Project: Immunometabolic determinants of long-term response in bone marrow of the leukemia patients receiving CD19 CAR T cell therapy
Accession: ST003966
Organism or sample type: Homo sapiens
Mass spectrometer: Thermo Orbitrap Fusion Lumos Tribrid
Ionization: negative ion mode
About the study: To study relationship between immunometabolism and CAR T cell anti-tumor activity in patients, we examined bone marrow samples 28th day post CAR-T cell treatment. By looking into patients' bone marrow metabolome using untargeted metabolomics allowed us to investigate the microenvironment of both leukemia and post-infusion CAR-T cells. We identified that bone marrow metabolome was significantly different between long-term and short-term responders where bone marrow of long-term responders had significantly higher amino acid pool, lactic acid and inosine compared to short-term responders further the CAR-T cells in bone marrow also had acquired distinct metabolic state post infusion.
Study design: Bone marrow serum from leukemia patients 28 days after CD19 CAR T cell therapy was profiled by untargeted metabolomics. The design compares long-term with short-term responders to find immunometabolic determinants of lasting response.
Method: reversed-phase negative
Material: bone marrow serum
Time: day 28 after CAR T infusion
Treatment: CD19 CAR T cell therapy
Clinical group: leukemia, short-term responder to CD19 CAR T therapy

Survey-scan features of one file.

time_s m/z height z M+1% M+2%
475 448.0093 1.9e7 1 17 8
475 368.0522 1.4e6 1 18 -
476 469.9912 1.7e6 1 18 -
476 199.0071 1.5e6 1 8 -
479 259.0010 1.3e6 1 6 -
480 525.2705 1.8e6 1 34 -
480 583.3127 1.3e6 1 36 -
484 217.0175 1.4e6 1 10 -
489 565.3017 2.5e6 1 35 -
491 613.3597 6.3e6 1 35 9
492 242.1762 6.5e6 1 15 -
493 383.1533 7.4e6 1 20 4
495 624.3394 4.7e6 1 37 -
495 567.3175 1.6e6 1 31 -
495 245.0489 9.2e6 1 10 4
495 313.1196 2.7e6 1 21 -
495 583.3127 1.6e6 1 34 -
496 279.0071 1.9e6 1 9 -
498 511.2912 1.1e7 1 31 6
498 464.3018 3.2e7 1 29 5
498 532.2894 1.9e6 1 30 -
500 448.3072 5.5e6 1 29 -
500 641.3550 2.1e6 1 35 -
501 224.0619 1.5e6 2 24 -
502 239.0925 5.5e6 1 13 -
502 246.9811 4.3e6 1 5 -
503 875.3546 3.4e7 1 50 14
503 229.1445 1.9e6 - - -
503 943.3418 1.8e6 1 50 -
503 660.1686 1.4e6 1 44 -
504 627.3757 6.9e6 1 36 9
505 313.1196 3.5e6 1 17 -
505 264.9914 3.3e6 1 6 -
506 526.2483 1.7e6 1 32 -
506 506.3252 1.5e6 - - -
507 566.3464 5.8e6 1 29 -
507 464.0043 2.3e6 1 16 9
507 465.2497 1.9e6 1 29 -
508 296.9980 2.6e6 - - -
510 499.2914 3.2e6 1 27 -
510 497.2758 1.5e6 1 30 -
511 581.2407 3.7e6 1 41 -
511 509.2755 3.1e6 1 31 -
514 278.9878 1.5e6 - - -
516 541.3343 2.0e6 - - -
516 207.1026 1.4e6 - - -
516 480.3098 2.1e6 - - -
517 528.2639 1.5e6 1 33 -
519 240.9906 3.0e6 - - -
519 193.0870 1.5e6 - - -
520 540.3309 6.9e6 - - -
520 291.0074 1.8e6 - - -
520 567.3175 7.4e6 1 31 8
520 631.2417 2.1e6 1 38 -
521 385.2384 4.4e6 1 25 -
521 243.1602 1.9e6 - - -
523 256.9854 4.7e6 - - -
523 589.3036 8.0e6 1 39 -
523 587.2881 1.6e6 - - -
524 253.1445 2.0e6 - - -
524 209.1546 1.6e6 - - -
524 305.0035 1.4e6 - - -
525 407.2805 1.0e7 1 26 -
525 453.2861 2.0e6 - - -
526 323.0137 2.0e6 1 10 -
527 356.9987 1.7e6 1 9 -
527 320.9980 1.4e6 - - -
529 300.9919 1.4e6 - - -
530 448.3071 1.8e8 1 29 5
530 516.2943 8.6e6 1 31 6
530 897.6211 6.3e6 - - -
530 413.2007 6.2e6 1 23 4
530 548.2320 5.0e6 1 36 18
530 314.9887 2.0e6 - - -
532 274.9759 2.6e6 - - -
538 293.1760 5.6e6 1 18 -
538 369.1740 1.9e6 1 21 -
538 236.1055 1.9e6 - - -
538 207.1390 4.9e6 1 15 -
538 514.2846 1.5e6 1 30 -
538 257.1758 1.4e6 - - -
539 247.0000 1.6e6 - - -
541 355.0198 1.8e6 - - -
541 267.1237 1.5e7 1 16 -
541 223.1340 1.9e6 - - -
542 374.2449 3.4e6 - - -
542 420.2510 1.5e6 - - -
543 481.2809 8.1e6 1 27 -
543 507.2236 7.7e6 1 28 -
543 341.0041 2.0e6 1 12 -
543 308.9981 1.6e6 - - -
544 391.2855 1.5e6 - - -
546 376.2258 1.7e6 - - -
549 239.1289 1.7e6 - - -
549 355.0005 1.3e6 - - -
555 293.1760 2.5e6 - - -
556 194.0822 6.0e6 - - -
557 311.1689 1.8e6 - - -
560 397.2234 3.2e6 1 24 -
564 391.2855 5.8e6 1 26 -
564 437.2913 4.6e6 1 28 -
564 459.2734 1.4e6 - - -
564 554.3465 1.7e6 - - -
570 447.2757 3.0e6 - - -
570 403.2858 1.4e6 - - -
571 378.2414 3.2e6 1 18 -
572 498.2629 2.1e6 - - -
572 474.2628 1.6e6 - - -
582 450.2623 3.0e6 - - -
583 586.3156 4.5e6 1 35 -
584 449.2549 4.4e6 - - -
586 239.0674 4.3e6 - - -
586 311.2231 2.9e6 - - -
587 429.3014 5.4e6 1 27 -
587 476.2785 4.3e6 1 26 -
587 475.3067 1.7e6 - - -
588 524.2784 1.3e7 1 30 -
588 512.2995 5.9e6 1 23 -
588 452.2788 1.7e6 1 24 -
589 562.3153 4.2e6 1 30 -
591 500.2785 3.1e7 1 29 -
592 233.1547 2.3e6 - - -
594 476.2784 6.0e7 1 26 4
594 544.2661 2.1e6 - - -
595 453.3226 3.0e6 1 24 -
595 747.5665 2.4e6 1 47 -
595 851.5641 2.1e6 - - -
598 526.2941 2.5e6 1 31 -
600 538.3153 1.0e7 1 29 -
600 478.2941 2.7e6 1 32 -
601 802.5607 2.7e7 1 48 29
601 826.5608 9.9e6 - - -
601 828.5751 7.0e6 - - -
601 830.5911 5.7e6 - - -
601 852.5749 3.6e6 - - -
601 319.2281 3.3e6 - - -
601 800.5454 1.8e6 - - -
601 856.6046 1.4e6 - - -
603 612.3313 5.5e6 1 37 8
603 827.5643 5.0e6 - - -
603 850.5606 3.9e6 - - -
603 805.5782 2.9e6 - - -
603 853.5790 1.7e6 - - -
606 502.2942 3.4e6 1 28 -
607 367.1584 8.2e6 1 23 3
608 526.2942 1.5e6 - - -
609 588.3311 3.7e7 1 32 7
609 528.3098 9.4e6 1 29 6
609 829.5793 2.9e6 - - -
609 831.5952 2.6e6 - - -
609 742.5400 2.1e6 - - -
612 452.2787 1.1e7 1 23 -
612 854.5908 3.4e6 1 50 -
612 147.9212 1.5e6 - - -
613 478.2943 1.5e6 - - -
613 311.1689 2.0e6 - - -
614 250.1449 9.6e6 1 16 -
616 489.3589 2.0e6 - - -
617 504.3098 2.1e7 1 27 5
618 564.3309 7.9e7 1 29 6
618 1083.6636 1.9e6 1 58 -
618 554.3023 1.7e6 1 27 30
618 713.2617 1.4e6 1 60 23
618 632.3190 1.7e6 1 38 -
621 365.2696 6.1e6 1 25 -
621 478.2941 1.4e7 1 26 5
622 614.3471 1.3e6 1 29 -
623 249.1497 1.7e6 - - -
625 481.3537 1.8e6 1 33 -
626 436.2838 1.4e6 1 25 -
628 365.2696 1.9e6 - - -
629 508.3410 4.4e6 - - -
630 568.3621 1.7e7 1 32 6
634 298.9431 6.2e6 - - -
636 483.3694 1.5e6 1 32 -
637 517.3900 2.8e6 1 35 -
638 457.3539 1.5e6 - - -
639 417.3016 1.4e6 - - -
640 391.2854 1.7e6 1 27 -
641 441.3590 2.3e6 - - -
641 465.3588 4.3e6 1 29 -
645 391.2854 3.1e6 - - -
645 590.3469 2.9e6 1 30 -
647 489.3587 1.8e6 1 28 -
647 535.4006 1.5e6 1 29 -
649 391.2854 3.0e6 1 32 -
651 443.3171 1.6e6 1 29 -
653 465.3588 1.9e6 1 26 -
656 511.4006 1.3e6 - - -
659 439.3433 1.5e6 1 27 -
660 540.3310 1.6e6 1 31 -
661 463.3434 2.1e6 1 29 -
662 379.1581 1.9e6 - - -
662 411.3485 1.7e6 - - -
663 485.3849 1.4e6 - - -
664 421.3328 2.0e6 1 28 -
665 429.1954 2.7e6 1 28 -
665 279.2328 1.5e6 - - -
666 173.0455 3.8e6 - - -
666 143.0714 1.7e6 - - -
667 517.3899 1.9e6 - - -
667 511.4004 1.5e6 1 39 -
668 445.3327 1.6e7 1 29 -
668 467.3145 1.5e6 - - -
669 367.2641 5.1e6 - - -
673 446.3361 3.7e6 - - -
674 537.4162 1.8e7 1 34 -
674 559.3981 1.3e6 - - -
675 467.3743 1.7e7 1 29 5
675 489.3568 1.4e6 - - -
676 539.4315 1.1e7 1 36 6
676 391.0012 2.4e6 - - -
676 405.0171 2.3e6 - - -
676 573.4525 3.4e6 1 34 -
678 351.0076 1.5e6 - - -
679 182.9884 2.3e6 - - -
680 387.0260 1.3e6 - - -
681 467.3744 6.3e6 1 32 -
681 517.3898 1.6e6 1 39 -
682 539.4319 1.0e7 1 35 -
682 447.3484 4.3e6 1 30 -
682 246.9052 2.3e6 - - -
682 244.9082 2.2e6 - - -
682 355.1582 2.1e6 - - -
682 415.0211 1.5e6 - - -
682 529.0308 1.3e6 - - -
683 591.4635 4.4e6 1 40 -
683 241.0105 1.4e6 - - -
683 411.3484 1.6e6 1 24 -
684 511.4004 2.0e6 1 39 -
684 401.0051 1.8e6 - - -
684 447.0276 1.3e6 - - -
686 116.9285 2.8e7 - - -
686 381.1738 4.8e6 - - -
686 265.1478 3.4e6 - - -
686 134.8946 2.5e6 - - -
686 519.4054 1.7e6 1 42 -
686 245.1030 1.4e6 - - -
686 495.0281 1.3e6 - - -
686 114.9341 1.3e6 - - -
686 100.9336 1.6e7 - - -
686 115.9207 1.4e7 - - -
686 144.9235 1.2e7 - - -
686 132.9234 9.7e6 - - -
686 117.9286 3.4e6 - - -
686 101.9337 2.1e6 - - -
686 540.4354 1.7e6 - - -
686 145.9236 1.6e6 - - -
687 493.3900 2.1e6 1 33 -
688 358.9948 2.0e6 - - -
688 259.0009 1.5e6 - - -
688 367.0017 1.4e6 - - -
688 437.0235 2.1e6 - - -
688 433.0117 1.8e6 - - -
688 469.0298 1.7e6 - - -
688 323.0137 1.4e6 - - -
689 178.9937 2.3e6 - - -
689 373.0103 2.0e6 - - -
689 497.0244 1.7e6 - - -
689 339.0073 1.5e6 - - -
689 473.3639 3.5e6 1 35 -
689 423.0081 2.5e6 - - -
689 455.0144 2.2e6 - - -
689 449.3640 2.2e6 - - -
689 465.0181 1.9e6 - - -
689 368.9984 1.6e6 - - -
689 399.0083 1.5e6 - - -
689 383.0139 1.4e6 - - -
690 291.0074 1.4e6 - - -
695 605.2389 1.3e6 1 43 -
695 583.2566 1.2e7 1 34 8
696 539.4320 3.7e6 1 35 -
696 134.8946 2.2e6 - - -
697 473.2827 2.7e6 1 28 -
697 575.4679 1.4e6 1 36 -
698 425.3640 8.7e6 1 30 -
699 369.1740 3.7e6 1 19 -
699 447.3475 3.2e6 1 33 -
699 501.3951 2.7e6 1 31 -
699 457.2266 2.6e6 1 34 -
702 491.3745 2.4e6 1 36 -
707 593.4793 7.7e6 1 39 -
707 573.4526 3.5e6 1 39 -
713 495.4058 3.0e6 1 32 -
726 595.4950 6.8e6 1 43 9
729 356.9983 1.9e6 - - -
731 389.0049 1.7e6 - - -
732 487.0205 2.0e6 1 16 -
733 408.9925 1.4e6 - - -
740 575.4684 1.4e6 1 44 -
752 440.9988 2.0e6 - - -
754 557.4578 6.0e6 1 41 8
754 579.4400 1.4e6 1 37 -
756 374.9892 1.6e6 - - -
758 297.1531 2.7e6 1 18 -
758 453.0182 1.4e6 - - -
759 325.1845 4.1e6 1 19 -
759 473.0050 2.3e6 - - -
759 483.0087 2.3e6 - - -
759 533.0057 2.2e6 - - -
759 515.0150 2.0e6 - - -
759 439.0023 2.0e6 - - -
759 418.9962 1.9e6 - - -
759 519.0269 1.8e6 - - -
759 449.0061 1.7e6 - - -
759 416.9995 1.6e6 - - -
759 421.0117 1.6e6 - - -
759 495.0085 1.4e6 - - -
759 386.9894 1.4e6 - - -
759 434.9903 1.4e6 - - -
759 485.0246 1.4e6 - - -
759 537.0176 2.2e6 - - -
759 451.0024 1.9e6 - - -
759 597.0188 1.9e6 - - -
759 500.9995 1.9e6 - - -
759 468.9930 1.7e6 - - -
759 569.0240 1.7e6 - - -
759 466.9966 1.7e6 - - -
759 481.0124 1.6e6 - - -
759 551.0335 1.4e6 - - -
760 505.0114 2.4e6 - - -
760 579.0280 1.5e6 - - -
760 583.0398 1.3e6 - - -
761 471.0086 1.9e6 - - -
761 406.9959 1.8e6 - - -
761 547.0215 1.7e6 - - -
762 413.0050 1.4e6 - - -
766 398.9368 1.6e6 - - -
769 557.4578 5.0e6 1 37 -
769 565.0120 1.8e6 - - -
769 503.0153 1.8e6 - - -
769 485.0051 1.3e6 - - -
771 647.0155 1.5e6 - - -
771 633.0364 1.3e6 - - -
771 555.0082 1.8e6 - - -
771 535.0217 1.4e6 - - -
772 587.0148 1.9e6 - - -
772 499.0031 1.8e6 - - -
772 490.9957 1.6e6 - - -
772 513.0186 1.6e6 - - -
772 583.0025 1.5e6 - - -
772 601.0305 1.5e6 - - -
772 456.9933 1.4e6 - - -
772 523.0020 1.9e6 - - -
772 553.0126 1.5e6 - - -
772 629.0248 1.5e6 - - -
772 595.0231 1.5e6 - - -
773 563.0158 1.6e6 - - -
773 651.0269 1.3e6 - - -
774 615.0091 1.8e6 - - -
774 521.0059 1.7e6 - - -
774 619.0210 1.7e6 - - -
774 550.9963 1.4e6 - - -
774 549.0001 1.4e6 - - -
774 488.9995 1.5e6 - - -
775 112.9856 1.1e7 - - -
775 297.1531 5.2e6 1 17 -
775 531.0094 1.6e6 - - -
775 369.1739 1.5e6 - - -
775 870.5481 1.4e6 1 41 -
778 408.8473 1.5e6 - - -
778 192.9288 6.5e6 1 4 44
778 558.7735 1.7e6 1 43 45
779 340.8597 2.0e7 - - -
779 488.7904 6.9e6 - - -
779 146.9234 5.8e6 - - -
779 344.8517 5.2e6 - - -
779 102.9335 4.0e6 - - -
779 148.9188 2.3e6 - - -
779 148.9390 2.0e6 - - -
779 636.7214 1.9e6 - - -
780 637.7196 5.1e6 - - -
780 345.8504 2.2e6 - - -
780 104.9290 1.7e6 - - -
780 785.6498 1.3e6 - - -
780 341.8575 3.8e7 - - -
780 343.8532 1.5e7 - - -
780 489.7884 1.4e7 - - -
780 639.7157 8.7e6 - - -
780 638.7176 8.1e6 - - -
780 640.7138 7.3e6 1 62 39
780 788.6442 4.1e6 1 79 58
780 787.6461 3.9e6 - - -
780 297.8677 3.3e6 - - -
780 786.6479 2.8e6 - - -
781 490.7863 2.0e7 - - -
781 491.7843 1.5e7 - - -
781 492.7824 9.2e6 1 46 -
781 564.7164 2.0e6 - - -
781 714.6436 1.6e6 - - -
781 567.7107 1.4e6 1 47 23
781 715.6417 1.3e6 1 63 -
782 149.9369 7.4e6 1 2 -
782 342.8553 5.2e7 - - -
782 147.9212 8.2e6 1 3 -
782 298.8655 6.0e6 - - -
782 565.7143 3.0e6 - - -
782 566.7123 2.9e6 - - -
782 103.9314 1.5e6 - - -
783 193.9267 8.1e6 1 3 -
